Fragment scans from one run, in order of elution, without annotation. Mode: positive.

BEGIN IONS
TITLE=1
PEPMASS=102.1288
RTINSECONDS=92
102.1285 999
60.0473 983
60.0838 258
58.0675 24
74.0994 24
END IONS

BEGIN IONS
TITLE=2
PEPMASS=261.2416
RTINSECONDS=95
149.0611 999
121.0294 491
98.9761 205
191.1059 162
203.1419 136
261.2394 106
135.0804 98
243.1783 96
141.0076 78
149.0946 73
99.9790 57
93.0335 55
55.0576 53
175.1148 51
END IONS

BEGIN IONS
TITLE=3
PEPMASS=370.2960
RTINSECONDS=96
227.1270 999
370.2935 899
165.0907 309
353.2654 301
352.3207 215
121.0647 208
335.2918 191
133.0851 106
285.2372 75
353.2089 70
88.1142 66
317.2806 63
353.2873 54
352.3565 54
END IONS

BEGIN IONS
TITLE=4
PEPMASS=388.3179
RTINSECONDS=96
388.3181 999
371.3114 362
59.0614 300
339.2575 155
371.2836 155
371.2153 140
129.0534 119
339.2218 113
241.1745 89
371.2387 81
259.1864 74
111.0418 73
353.3056 72
321.2675 69
END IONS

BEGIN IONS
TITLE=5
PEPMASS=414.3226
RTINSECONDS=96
397.2922 999
414.3197 974
271.1559 635
294.1802 141
165.0910 126
121.0659 98
354.2108 70
133.0836 60
88.1139 53
293.1802 49
379.3115 35
102.1279 32
177.1098 32
291.2519 29
END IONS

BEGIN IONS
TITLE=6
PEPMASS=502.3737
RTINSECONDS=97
485.3464 999
443.2762 639
459.2489 435
359.2037 406
405.3661 292
485.3773 181
399.2438 175
291.2300 155
165.0930 130
361.2719 128
133.0863 113
177.1087 108
339.2915 99
121.0649 95
END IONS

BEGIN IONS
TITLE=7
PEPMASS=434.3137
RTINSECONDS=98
434.3140 999
375.1815 165
399.3115 163
374.2103 137
399.2497 117
59.0638 64
417.3338 53
371.1730 50
374.1805 38
149.0246 32
59.0722 28
353.3050 25
151.1107 24
177.1251 17
END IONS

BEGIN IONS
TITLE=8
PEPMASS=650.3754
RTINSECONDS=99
650.3776 999
453.2493 103
147.0471 74
509.3915 48
191.0738 35
337.2134 32
235.1028 24
563.4249 20
279.1681 17
184.0704 14
374.2217 13
518.3253 12
279.1261 12
279.1539 11
END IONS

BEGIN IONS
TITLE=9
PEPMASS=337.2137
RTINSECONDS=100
337.2155 999
59.0632 551
279.0880 58
320.2979 53
215.1424 51
277.2048 44
135.0828 34
163.1078 34
159.0813 29
149.0944 27
121.0684 25
175.1046 23
187.1186 18
254.1520 18
END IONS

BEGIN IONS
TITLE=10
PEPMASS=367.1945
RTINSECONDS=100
367.1930 999
88.1131 147
89.1156 43
322.3165 28
349.2860 13
191.0343 11
349.3192 10
231.0833 9
173.0240 9
59.0644 8
152.0116 8
349.3300 7
192.0457 7
179.0417 7
END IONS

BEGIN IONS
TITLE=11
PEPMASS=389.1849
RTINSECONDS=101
389.1834 999
59.0617 61
301.1394 35
129.0554 22
260.1851 20
251.2051 19
177.1560 16
372.2973 16
307.2634 11
59.0719 9
END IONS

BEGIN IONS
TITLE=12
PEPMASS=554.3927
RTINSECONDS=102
496.3372 999
554.3970 123
184.0728 108
413.3009 60
518.2582 39
478.3156 35
457.2024 25
478.3303 21
END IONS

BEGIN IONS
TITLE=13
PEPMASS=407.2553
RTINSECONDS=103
407.2574 999
155.0122 309
301.1410 116
129.1007 91
253.2751 57
390.2972 53
363.2230 51
239.0780 41
390.2651 35
389.2704 35
369.0715 34
347.1691 33
323.1270 32
133.0849 31
END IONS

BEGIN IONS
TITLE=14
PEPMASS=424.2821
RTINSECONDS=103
407.3350 999
407.2551 811
424.2836 325
155.0087 294
239.1481 222
133.0857 93
253.2501 85
89.0605 68
177.1100 39
97.1026 26
301.2717 23
235.2427 23
169.1947 22
257.2477 22
END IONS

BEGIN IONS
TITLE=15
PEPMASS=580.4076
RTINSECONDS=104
522.3550 999
302.1423 378
301.1399 303
184.0734 177
520.2536 50
520.2255 40
457.2173 34
301.3009 32
504.3569 32
504.3324 28
302.3030 23
492.2424 22
104.1056 22
END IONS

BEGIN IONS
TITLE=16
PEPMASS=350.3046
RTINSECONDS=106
350.3029 999
333.2896 642
251.0864 87
266.1656 84
333.2533 63
235.2038 57
151.0948 57
147.1160 42
315.2827 41
309.1501 40
107.0848 36
333.1775 31
287.2292 29
131.0832 26
END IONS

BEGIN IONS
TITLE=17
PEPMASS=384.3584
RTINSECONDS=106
384.3536 999
343.1954 480
59.0637 207
302.1451 111
367.3207 102
349.3152 90
348.2927 44
309.2891 24
135.1195 21
227.1303 19
367.2737 14
366.3233 14
352.3096 14
349.2849 14
END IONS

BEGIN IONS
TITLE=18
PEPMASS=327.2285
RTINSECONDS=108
327.2257 999
310.2805 170
215.0311 159
98.9844 154
299.3118 137
174.9923 116
251.0006 84
205.1199 83
152.0626 82
233.0374 77
151.0536 71
153.0730 69
187.2311 59
186.2208 59
END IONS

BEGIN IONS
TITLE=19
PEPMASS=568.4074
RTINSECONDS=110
510.3539 999
184.0728 317
568.4096 200
492.3411 20
END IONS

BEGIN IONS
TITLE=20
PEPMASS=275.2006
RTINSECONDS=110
275.2025 999
149.0612 758
121.0297 457
257.2648 125
177.0894 62
93.0306 50
135.0800 47
256.9692 43
111.1190 42
163.1107 40
55.0598 33
191.1049 31
258.1870 29
257.1923 29
END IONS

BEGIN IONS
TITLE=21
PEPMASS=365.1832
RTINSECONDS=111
365.1861 999
305.2538 110
243.1318 50
149.0224 47
243.1873 40
149.0605 39
282.1425 37
135.0785 35
320.2945 34
189.1231 26
347.2907 24
305.2187 22
292.2710 22
107.0512 20
END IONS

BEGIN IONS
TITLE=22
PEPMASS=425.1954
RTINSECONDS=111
408.3408 999
425.1994 824
408.2555 270
407.3372 121
133.0876 90
155.0079 90
240.1506 89
239.1454 80
305.2179 50
365.1990 45
365.1781 36
254.2506 33
407.3101 32
59.0609 30
END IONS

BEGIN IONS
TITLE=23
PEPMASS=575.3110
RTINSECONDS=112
575.3125 999
280.1623 135
279.1593 118
149.0240 107
205.0870 83
59.0636 48
150.0254 23
206.0838 17
539.3065 15
515.3557 15
297.2482 14
206.1048 8
319.1818 6
END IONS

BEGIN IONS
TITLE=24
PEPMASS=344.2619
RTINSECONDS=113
344.2601 999
327.0795 272
240.2713 112
298.2519 65
327.2412 63
327.0074 41
303.1472 21
215.0251 20
174.9917 19
255.2144 18
327.1983 17
98.9852 16
233.0383 14
229.1021 14
END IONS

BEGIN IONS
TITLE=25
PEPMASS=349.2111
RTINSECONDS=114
349.2108 999
296.9096 42
71.0620 32
332.2922 25
331.9457 20
314.9224 19
314.2683 19
149.0255 16
114.0655 16
175.1116 14
314.1657 10
59.0643 8
175.1321 7
95.0923 5
END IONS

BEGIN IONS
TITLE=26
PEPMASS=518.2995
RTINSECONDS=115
457.1996 999
459.2362 611
381.2995 576
321.1776 405
159.0661 365
459.2962 323
475.2007 240
145.0645 186
313.2844 185
189.0936 176
475.2257 164
459.2708 162
240.2705 158
458.4008 149
END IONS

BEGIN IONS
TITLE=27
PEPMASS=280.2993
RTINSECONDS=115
149.0235 999
150.0266 951
206.0889 166
280.3005 82
205.0863 62
121.0290 48
122.0318 37
END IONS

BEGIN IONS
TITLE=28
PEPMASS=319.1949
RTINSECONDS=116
319.1925 999
151.0971 22
301.2865 16
81.0722 12
228.1641 11
59.0636 10
278.2440 9
147.1149 9
259.1095 9
89.0583 9
221.0873 8
56.9655 7
151.1369 7
123.1172 6
END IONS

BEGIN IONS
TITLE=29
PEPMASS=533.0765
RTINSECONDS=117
474.2682 999
473.2631 371
533.0782 188
104.1084 103
328.2934 67
146.9814 60
260.1526 54
327.2914 39
491.0663 26
430.2430 25
END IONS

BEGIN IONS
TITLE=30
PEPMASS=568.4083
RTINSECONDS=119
510.3556 999
568.4100 151
184.0741 110
492.3463 72
104.1074 24
END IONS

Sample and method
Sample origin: Mus musculus
Material: dorsal root ganglia
Treatment: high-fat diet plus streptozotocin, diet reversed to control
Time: 24 weeks of age
Strain: C57BL/6
Project: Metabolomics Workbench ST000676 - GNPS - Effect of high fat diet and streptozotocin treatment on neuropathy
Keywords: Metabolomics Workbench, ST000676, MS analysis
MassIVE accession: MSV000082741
